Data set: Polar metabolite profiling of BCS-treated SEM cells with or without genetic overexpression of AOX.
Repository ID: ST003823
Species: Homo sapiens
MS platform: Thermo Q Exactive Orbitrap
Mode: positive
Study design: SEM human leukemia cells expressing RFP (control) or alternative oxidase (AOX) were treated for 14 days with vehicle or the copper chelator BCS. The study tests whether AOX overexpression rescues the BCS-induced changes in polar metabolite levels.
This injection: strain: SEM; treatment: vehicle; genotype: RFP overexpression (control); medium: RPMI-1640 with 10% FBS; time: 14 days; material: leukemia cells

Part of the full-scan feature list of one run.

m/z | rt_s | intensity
147.076 | 553 | 2.3e8
131.053 | 553 | 1.6e7
84.044 | 553 | 1.3e7
101.071 | 553 | 3.8e6
148.073 | 553 | 1.7e6
255.016 | 553 | 1.1e6
148.079 | 554 | 1.4e7
171.076 | 554 | 4.9e6
332.560 | 554 | 1.1e6
102.127 | 554 | 8.4e5
664.112 | 556 | 8.9e6
87.055 | 556 | 3.3e6
116.034 | 556 | 1.7e6
284.028 | 556 | 8.7e5
123.055 | 556 | 8.2e5
136.061 | 556 | 6.8e5
848.124 | 556 | 6.7e5
74.023 | 559 | 1.2e6
189.196 | 559 | 6.5e5
133.060 | 560 | 1.3e8
87.055 | 560 | 9.7e6
116.034 | 560 | 5.4e6
134.057 | 560 | 9.9e5
493.109 | 562 | 2.0e6
88.039 | 562 | 1.2e6
375.038 | 562 | 9.4e5
263.086 | 562 | 8.6e5
90.055 | 563 | 2.9e6
191.066 | 563 | 2.2e6
347.070 | 563 | 1.1e6
276.997 | 563 | 1.0e6
383.037 | 565 | 8.0e6
382.041 | 565 | 2.2e6
335.080 | 565 | 1.7e6
399.010 | 565 | 1.2e6
257.076 | 565 | 1.1e6
224.076 | 565 | 9.6e5
88.112 | 565 | 8.9e5
190.071 | 565 | 7.9e5
76.039 | 566 | 8.1e5
104.070 | 568 | 6.7e6
162.076 | 568 | 3.1e6
87.044 | 568 | 1.3e6
86.060 | 568 | 1.3e6
110.057 | 568 | 1.2e6
180.086 | 568 | 9.4e5
154.074 | 569 | 2.3e6
131.117 | 573 | 2.0e6
355.066 | 573 | 1.4e6
252.107 | 573 | 8.8e5
130.044 | 573 | 6.6e5
171.076 | 575 | 1.8e6
146.165 | 575 | 7.1e5
148.060 | 576 | 1.9e8
130.050 | 576 | 9.1e7
149.063 | 576 | 1.2e7
84.044 | 576 | 1.2e7
102.055 | 576 | 9.5e6
154.074 | 576 | 5.6e6
131.053 | 576 | 4.6e6
216.062 | 576 | 2.3e6
136.063 | 576 | 1.5e6
131.034 | 576 | 1.1e6
238.044 | 576 | 8.3e5
170.042 | 576 | 6.4e5
131.118 | 579 | 2.6e6
399.142 | 581 | 6.7e6
114.091 | 581 | 1.6e6
339.106 | 582 | 2.3e6
176.103 | 582 | 1.1e6
130.159 | 582 | 7.4e5
147.076 | 584 | 9.5e6
258.109 | 584 | 2.1e6
132.065 | 584 | 1.6e6
185.070 | 584 | 1.4e6
159.076 | 584 | 1.3e6
98.984 | 584 | 9.0e5
156.042 | 584 | 8.3e5
116.070 | 584 | 7.7e5
184.073 | 585 | 4.5e8
206.055 | 585 | 2.6e6
124.999 | 585 | 2.1e6
389.119 | 585 | 8.7e5
367.137 | 587 | 6.1e7
427.103 | 587 | 2.1e6
134.044 | 587 | 1.6e6
395.158 | 587 | 8.0e5
139.055 | 588 | 8.6e5
184.080 | 590 | 1.7e6
184.007 | 590 | 7.9e5
262.050 | 591 | 8.9e6
688.127 | 593 | 3.6e6
189.196 | 593 | 1.4e6
691.131 | 593 | 6.8e5
505.068 | 594 | 4.0e7
508.071 | 594 | 6.6e6
527.050 | 597 | 1.2e6
173.021 | 597 | 9.8e5
148.060 | 600 | 1.9e7
166.071 | 600 | 1.5e7
130.050 | 600 | 1.4e7
147.076 | 600 | 2.6e6
84.044 | 600 | 1.4e6
124.999 | 600 | 9.3e5
102.055 | 600 | 9.1e5
131.118 | 600 | 8.8e5
258.109 | 600 | 7.9e5
132.065 | 600 | 6.8e5
477.079 | 602 | 1.3e6
250.091 | 603 | 1.2e6
166.071 | 605 | 2.2e7
74.096 | 605 | 2.7e6
428.034 | 608 | 3.5e6
210.060 | 608 | 9.4e5
245.112 | 609 | 7.3e5
192.050 | 611 | 6.5e5
608.087 | 612 | 3.9e6
204.086 | 612 | 2.5e6
138.055 | 612 | 9.4e5
630.065 | 612 | 8.1e5
293.097 | 612 | 6.6e5
275.087 | 620 | 6.8e5
148.060 | 621 | 7.2e6
130.050 | 621 | 4.8e6
165.088 | 621 | 3.6e6
147.076 | 621 | 1.4e6
231.097 | 621 | 1.3e6
278.086 | 621 | 7.4e5
321.091 | 621 | 7.3e5
130.050 | 635 | 2.1e6
147.076 | 635 | 7.2e5
263.123 | 637 | 5.3e6
156.076 | 637 | 1.3e6
203.052 | 640 | 3.9e6
223.074 | 640 | 1.4e6
244.078 | 640 | 1.0e6
148.060 | 655 | 1.5e6
231.010 | 656 | 1.7e6
365.080 | 658 | 8.9e5
210.060 | 658 | 8.1e5
212.095 | 662 | 5.5e6
737.989 | 662 | 8.8e5
508.001 | 664 | 1.2e7
529.970 | 664 | 3.9e6
405.007 | 664 | 1.7e6
584.086 | 664 | 9.1e5
570.995 | 665 | 1.8e6
422.034 | 665 | 7.8e5
291.129 | 669 | 1.0e6
136.061 | 670 | 1.7e6
177.050 | 673 | 1.5e6
134.045 | 673 | 1.2e6
199.032 | 675 | 1.2e6
305.097 | 684 | 2.5e6
327.078 | 684 | 1.7e6
148.060 | 684 | 8.1e5
350.154 | 684 | 7.0e5
277.102 | 685 | 8.8e5
242.641 | 693 | 8.0e5
502.001 | 724 | 1.2e6
484.974 | 725 | 1.8e6
506.943 | 725 | 7.5e5
483.990 | 742 | 9.4e5
306.092 | 750 | 6.7e5
133.097 | 751 | 2.1e6
116.070 | 751 | 1.1e6
523.997 | 781 | 7.8e5
101.071 | 795 | 7.2e5
147.113 | 816 | 6.4e5
130.086 | 818 | 7.8e5
155.127 | 819 | 3.9e6
137.103 | 819 | 2.0e6
304.065 | 821 | 8.3e5
665.125 | 821 | 8.0e5
322.075 | 822 | 7.9e6
344.057 | 822 | 4.9e6
360.031 | 822 | 8.9e5
367.132 | 822 | 8.0e5
175.119 | 847 | 3.2e7
185.127 | 849 | 1.7e7
184.124 | 852 | 8.2e5
146.165 | 853 | 1.0e6
74.096 | 877 | 1.9e6
146.165 | 905 | 9.8e5
171.149 | 929 | 9.9e5
74.096 | 945 | 2.1e6
173.201 | 945 | 9.5e5
165.087 | 1040 | 1.2e6
128.953 | 1054 | 3.4e6
128.948 | 1069 | 2.0e6
74.096 | 1069 | 1.5e6
234.905 | 1072 | 7.2e5
252.927 | 1074 | 3.0e6
128.948 | 1074 | 2.2e6
802.777 | 1074 | 8.4e5
168.945 | 1075 | 3.1e7
318.898 | 1075 | 1.4e7
402.880 | 1075 | 1.1e7
296.916 | 1075 | 6.4e6
314.901 | 1075 | 6.1e6
